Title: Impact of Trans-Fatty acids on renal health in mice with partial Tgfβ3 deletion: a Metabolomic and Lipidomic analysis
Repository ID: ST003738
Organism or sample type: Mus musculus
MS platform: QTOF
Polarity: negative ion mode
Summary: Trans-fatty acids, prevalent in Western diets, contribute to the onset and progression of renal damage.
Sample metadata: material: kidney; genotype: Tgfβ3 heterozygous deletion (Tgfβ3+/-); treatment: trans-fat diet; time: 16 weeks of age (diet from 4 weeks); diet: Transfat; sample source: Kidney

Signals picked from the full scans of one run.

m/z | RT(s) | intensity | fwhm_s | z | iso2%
180.917 | 2017 | 6.2e3 | 11 | - | -
118.993 | 2017 | 5.4e3 | 52 | - | -
202.860 | 2017 | 5.4e3 | 4 | - | -
216.894 | 2017 | 5.2e3 | 7 | - | -
233.861 | 2017 | 4.7e3 | 6 | 1 | 75
170.871 | 2017 | 3.6e3 | 12 | - | -
218.890 | 2017 | 3.5e3 | 5 | - | -
146.869 | 2017 | 3.4e3 | 5 | - | -
680.957 | 2018 | 2.0e4 | 20 | 1 | -
744.953 | 2018 | 1.9e4 | 60 | 1 | -
373.954 | 2018 | 1.4e4 | 11 | 1 | 42
730.953 | 2018 | 1.3e4 | 64 | 1 | -
99.926 | 2018 | 9.3e3 | 31 | - | -
181.926 | 2018 | 9.3e3 | 10 | - | -
254.937 | 2018 | 8.9e3 | 10 | 1 | 39
293.179 | 2018 | 7.5e3 | 11 | 1 | -
116.929 | 2018 | 6.5e3 | 40 | - | -
299.935 | 2018 | 6.4e3 | 13 | 1 | 51
225.916 | 2018 | 6.2e3 | 12 | - | -
183.923 | 2018 | 4.0e3 | 10 | - | -
838.939 | 2018 | 3.7e3 | 19 | 1 | -
353.202 | 2018 | 3.7e3 | 17 | - | -
328.957 | 2019 | 5.8e3 | 11 | 1 | -
788.942 | 2022 | 4.7e3 | 34 | - | -
638.953 | 2025 | 1.0e4 | 16 | 1 | -
588.956 | 2025 | 9.9e3 | 15 | 1 | -
180.973 | 2026 | 3.8e4 | 124 | - | -
688.949 | 2026 | 9.7e3 | 17 | 1 | -
538.959 | 2026 | 9.3e3 | 13 | 1 | -
488.963 | 2026 | 6.9e3 | 16 | - | -
738.946 | 2027 | 7.9e3 | 22 | 1 | -
438.966 | 2027 | 4.7e3 | 16 | - | -
92.994 | 2028 | 1.6e4 | 103 | - | -
162.983 | 2028 | 1.1e4 | 67 | - | -
136.984 | 2029 | 4.0e4 | 114 | 1 | -
192.993 | 2029 | 6.1e3 | 66 | - | -
235.944 | 2030 | 1.1e4 | 160 | - | -
262.859 | 2030 | 4.2e3 | 66 | - | -
226.998 | 2031 | 1.7e4 | 142 | 1 | -
149.004 | 2031 | 5.3e3 | 37 | - | -
154.975 | 2034 | 1.5e4 | 181 | - | -
155.989 | 2034 | 1.0e4 | 23 | - | -
352.857 | 2034 | 8.4e3 | 90 | - | -
218.869 | 2035 | 4.5e3 | 88 | - | -
154.991 | 2036 | 6.3e3 | 20 | - | -
200.998 | 2036 | 4.0e3 | 100 | - | -
110.984 | 2037 | 1.7e4 | 127 | - | -
236.953 | 2037 | 9.1e3 | 27 | - | -
147.965 | 2037 | 6.4e3 | 140 | - | -
174.878 | 2037 | 4.1e3 | 85 | - | -
146.954 | 2037 | 3.9e3 | 8 | - | -
128.975 | 2038 | 4.4e3 | 205 | - | -
191.954 | 2039 | 4.9e3 | 140 | 1 | -
154.991 | 2044 | 5.7e3 | 158 | - | -
108.989 | 2046 | 5.6e3 | 119 | - | -
303.030 | 2066 | 5.5e3 | 256 | - | -
248.081 | 2085 | 4.1e3 | 66 | - | -
229.011 | 2096 | 5.3e3 | 247 | - | -
213.056 | 2394 | 6.7e3 | 8 | - | -
121.029 | 2394 | 4.0e3 | 9 | - | -
